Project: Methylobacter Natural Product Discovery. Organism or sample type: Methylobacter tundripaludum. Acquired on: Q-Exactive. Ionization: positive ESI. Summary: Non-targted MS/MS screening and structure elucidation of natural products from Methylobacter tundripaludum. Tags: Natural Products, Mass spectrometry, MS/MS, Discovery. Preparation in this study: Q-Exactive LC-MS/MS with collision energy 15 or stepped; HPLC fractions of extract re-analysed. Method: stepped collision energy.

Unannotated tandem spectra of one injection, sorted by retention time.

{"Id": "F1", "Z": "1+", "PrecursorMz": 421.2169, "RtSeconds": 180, "peaks": [[70.0655,0.03],[173.0548,0.22],[205.0811,0.66],[209.1150,0.08],[359.1807,1.00],[373.2154,0.02],[391.2069,0.85],[421.2175,0.52]]}

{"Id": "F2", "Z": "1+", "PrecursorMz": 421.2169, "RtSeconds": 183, "peaks": [[151.0724,0.01],[173.0543,0.03],[205.0810,0.55],[209.1145,0.03],[359.1805,0.09],[361.1985,0.01],[391.2068,1.00],[421.2187,0.35]]}

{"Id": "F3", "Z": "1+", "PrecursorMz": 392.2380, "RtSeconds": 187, "peaks": [[173.0547,0.02],[205.0810,0.15],[210.1466,0.03],[360.2122,0.10],[392.2384,1.00]]}

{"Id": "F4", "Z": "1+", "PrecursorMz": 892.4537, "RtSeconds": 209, "peaks": [[70.0655,0.03],[104.9293,0.02],[123.0530,0.03],[157.0071,0.02],[206.0901,0.02],[218.0909,0.03],[222.0851,0.19],[234.0849,0.03],[236.1008,0.02],[238.1526,0.08],[250.0801,0.09],[267.1065,0.13],[319.1737,0.09],[332.1325,0.03],[335.2053,0.51],[342.1322,0.03],[342.2149,0.02],[350.1439,0.33],[389.2169,0.09],[424.1847,0.30],[446.2379,0.05],[463.2643,0.34],[469.2061,0.12],[473.2482,0.03],[517.2766,0.03],[546.2653,0.04],[552.2427,0.16],[574.2974,0.02],[580.2386,0.03],[591.3237,0.03],[606.5825,0.02],[693.3109,0.02],[703.3523,0.02],[758.6088,0.02],[856.4312,0.02],[892.4548,1.00]]}

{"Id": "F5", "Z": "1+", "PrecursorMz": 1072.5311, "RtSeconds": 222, "peaks": [[70.0655,0.05],[169.1335,0.06],[191.0429,0.06],[222.0853,0.43],[234.0849,0.08],[248.1006,0.05],[250.0798,0.35],[267.1060,0.33],[290.1833,0.20],[293.1216,0.21],[319.1741,0.31],[350.1440,0.71],[352.0604,0.05],[367.1633,0.05],[378.1389,0.06],[418.2428,0.22],[424.1846,0.75],[452.1792,0.09],[465.2464,0.17],[469.2058,0.37],[483.2580,1.00],[495.2211,0.20],[498.7925,0.05],[531.7383,0.06],[535.2154,0.06],[537.2678,0.05],[546.2640,0.20],[552.2427,0.66],[611.3170,0.20],[621.3016,0.05],[645.3340,0.07],[748.3649,0.06],[802.3904,0.05],[984.7206,0.05],[1013.9321,0.05],[1072.5331,0.75]]}

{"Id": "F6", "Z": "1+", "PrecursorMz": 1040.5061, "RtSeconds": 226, "peaks": [[123.0529,0.05],[135.0528,0.05],[191.0427,0.11],[191.1157,0.05],[206.0902,0.11],[220.1060,0.04],[222.0851,0.53],[234.0848,0.12],[250.0799,0.39],[251.1114,0.08],[267.1061,0.39],[273.0955,0.05],[290.1833,0.19],[293.1214,0.15],[319.1739,0.37],[333.1174,0.05],[350.1437,0.82],[367.1630,0.09],[378.1390,0.06],[386.2055,0.04],[401.2160,0.05],[418.2429,0.29],[424.1844,1.00],[447.2325,0.04],[452.1791,0.13],[465.2473,0.20],[469.2059,0.31],[483.2580,0.98],[495.2215,0.19],[529.2402,0.05],[537.2686,0.05],[546.2648,0.16],[552.2433,0.60],[594.2911,0.09],[611.3168,0.20],[1040.5070,0.73]]}

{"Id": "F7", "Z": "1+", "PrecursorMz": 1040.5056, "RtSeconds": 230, "peaks": [[84.0445,0.05],[123.0530,0.11],[135.0529,0.05],[206.0901,0.14],[222.0851,0.78],[234.0851,0.11],[250.0798,0.40],[262.0795,0.06],[267.1062,0.34],[287.1363,0.06],[290.1833,0.24],[293.1216,0.21],[308.1324,0.14],[319.1740,0.37],[333.1172,0.06],[341.1472,0.05],[350.1438,0.79],[367.1628,0.05],[378.1391,0.07],[401.2158,0.06],[418.2430,0.21],[424.1844,0.84],[447.1970,0.05],[447.2328,0.05],[452.1800,0.20],[465.2472,0.12],[469.2058,0.33],[483.2578,1.00],[489.2440,0.05],[495.2220,0.16],[546.2646,0.27],[552.2432,0.49],[594.2901,0.05],[611.3171,0.33],[748.3646,0.07],[1040.5081,0.69]]}

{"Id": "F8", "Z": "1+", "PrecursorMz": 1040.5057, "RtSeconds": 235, "peaks": [[84.0446,0.08],[123.0529,0.09],[135.0529,0.05],[138.0525,0.07],[191.0429,0.06],[191.1156,0.07],[222.0851,0.58],[234.0852,0.06],[248.1009,0.05],[250.0796,0.31],[267.1065,0.19],[290.1836,0.21],[293.1217,0.18],[308.1327,0.08],[319.1739,0.18],[342.1316,0.07],[350.1440,0.74],[367.1628,0.05],[378.1394,0.16],[418.2430,0.29],[424.1847,0.75],[452.1798,0.14],[465.2470,0.25],[469.2056,0.36],[483.2578,1.00],[520.5439,0.05],[529.2373,0.09],[537.2690,0.05],[546.2645,0.34],[552.2433,0.41],[611.3174,0.20],[645.3338,0.06],[667.6300,0.05],[748.3671,0.07],[868.6484,0.05],[1040.5076,0.61]]}

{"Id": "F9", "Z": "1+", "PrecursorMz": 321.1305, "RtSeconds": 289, "peaks": [[81.0701,0.01],[95.0856,0.01],[121.1013,0.01],[249.1098,0.02],[275.1618,0.03],[280.1025,0.01],[280.1389,0.02],[303.1943,0.01],[303.2307,0.01],[321.1309,1.00]]}

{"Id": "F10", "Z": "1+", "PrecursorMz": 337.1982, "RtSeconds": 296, "peaks": [[291.1926,0.11],[319.2247,0.02],[337.1984,1.00]]}

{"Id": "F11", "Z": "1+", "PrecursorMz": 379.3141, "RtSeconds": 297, "peaks": [[287.1977,0.01],[315.1846,0.01],[333.2035,0.14],[337.1045,0.06],[338.1078,0.43],[338.1810,0.01],[338.2011,0.01],[338.2383,0.01],[361.2358,0.01],[379.3141,1.00]]}

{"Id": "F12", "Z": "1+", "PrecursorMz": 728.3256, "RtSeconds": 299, "peaks": [[62.0276,0.05],[62.0535,0.04],[64.9778,0.10],[71.0198,0.04],[84.9590,0.04],[91.9265,0.09],[95.0855,0.05],[141.9603,0.04],[164.0820,0.05],[170.8158,0.04],[178.9597,0.04],[184.1451,0.04],[194.1541,0.07],[217.7515,0.04],[221.0424,0.05],[230.2466,0.04],[263.1253,0.19],[312.8737,0.06],[351.2095,0.05],[359.0743,0.50],[391.0999,0.33],[398.7382,0.05],[476.9075,0.05],[555.1302,0.05],[569.6553,0.05],[646.9115,0.05],[708.9375,0.05],[728.3256,1.00]]}

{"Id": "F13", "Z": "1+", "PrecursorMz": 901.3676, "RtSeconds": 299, "peaks": [[55.9936,0.04],[57.0093,0.05],[59.8870,0.05],[64.9778,0.27],[66.0014,0.05],[75.9026,0.05],[99.1141,0.05],[159.0035,0.05],[184.0734,0.30],[195.0630,1.00],[209.7889,0.05],[213.0737,0.07],[216.7560,0.05],[281.0991,0.92],[299.1096,0.24],[311.1024,0.06],[367.1369,0.26],[419.3377,0.07],[453.1735,0.11],[483.3866,0.06],[519.1537,0.06],[587.2872,0.06],[608.9775,0.05],[629.3456,0.06],[643.9493,0.06],[692.6086,0.07],[742.9368,0.06],[780.5013,0.06],[873.5972,0.06]]}

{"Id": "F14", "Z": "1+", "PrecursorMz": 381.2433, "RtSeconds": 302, "peaks": [[100.1121,0.01],[129.0479,0.02],[145.0429,0.02],[335.1829,0.01],[340.1969,0.01],[340.2544,0.01],[363.2329,0.02],[363.3192,0.01],[381.2435,1.00]]}

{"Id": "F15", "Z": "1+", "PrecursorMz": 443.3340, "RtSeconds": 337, "peaks": [[95.0855,0.01],[397.2718,0.02],[397.3078,0.01],[402.2696,0.01],[402.3067,0.02],[443.3345,1.00]]}

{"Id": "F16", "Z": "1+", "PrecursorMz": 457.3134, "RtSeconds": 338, "peaks": [[57.0704,0.04],[183.1355,0.06],[189.0158,0.03],[313.1404,0.04],[315.1558,0.10],[331.1513,0.07],[411.2871,0.04],[416.2856,0.04],[457.3133,1.00]]}

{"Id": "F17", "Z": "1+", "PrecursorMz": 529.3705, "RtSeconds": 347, "peaks": [[81.0701,0.01],[93.0699,0.01],[483.3816,0.03],[529.3712,1.00]]}

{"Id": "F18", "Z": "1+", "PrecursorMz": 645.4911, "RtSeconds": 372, "peaks": [[57.0729,0.04],[63.0082,0.05],[72.0995,0.05],[84.9459,0.06],[99.9634,0.05],[145.8156,0.06],[172.1892,0.07],[287.7033,0.10],[298.1838,0.06],[322.1150,0.06],[425.0122,0.06],[452.9526,0.05],[463.6794,0.07],[519.2629,0.07],[558.7402,0.06],[645.4917,1.00]]}

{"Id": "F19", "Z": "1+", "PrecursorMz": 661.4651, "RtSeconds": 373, "peaks": [[50.0168,0.06],[50.9697,0.05],[58.9011,0.07],[67.0546,0.14],[77.9814,0.08],[82.0612,0.07],[85.0648,0.07],[88.9206,0.07],[122.1311,0.07],[124.9737,0.08],[156.0851,0.07],[185.8352,0.08],[236.1154,0.08],[253.7692,0.09],[300.9579,0.10],[394.0826,0.09],[449.1863,0.08],[519.5656,0.08],[525.3900,0.10],[566.9600,0.09],[597.9437,0.09],[661.4662,1.00]]}

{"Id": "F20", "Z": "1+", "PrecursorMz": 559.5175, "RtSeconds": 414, "peaks": [[559.4005,0.16],[559.4708,0.05],[559.5180,1.00],[559.9022,0.14]]}

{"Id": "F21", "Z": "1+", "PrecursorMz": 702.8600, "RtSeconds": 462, "peaks": [[90.9767,0.61],[158.9642,0.63],[226.9518,1.00],[294.9384,0.03],[362.9267,0.10],[430.9141,0.32],[498.9014,0.06],[566.8895,0.05]]}

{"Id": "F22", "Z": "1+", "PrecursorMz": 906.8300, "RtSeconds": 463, "peaks": [[90.9767,0.42],[158.9643,0.59],[226.9518,1.00],[294.9385,0.05],[362.9267,0.16],[430.9142,0.07],[498.9014,0.04],[566.8897,0.02],[634.8766,0.04],[702.8645,0.01]]}
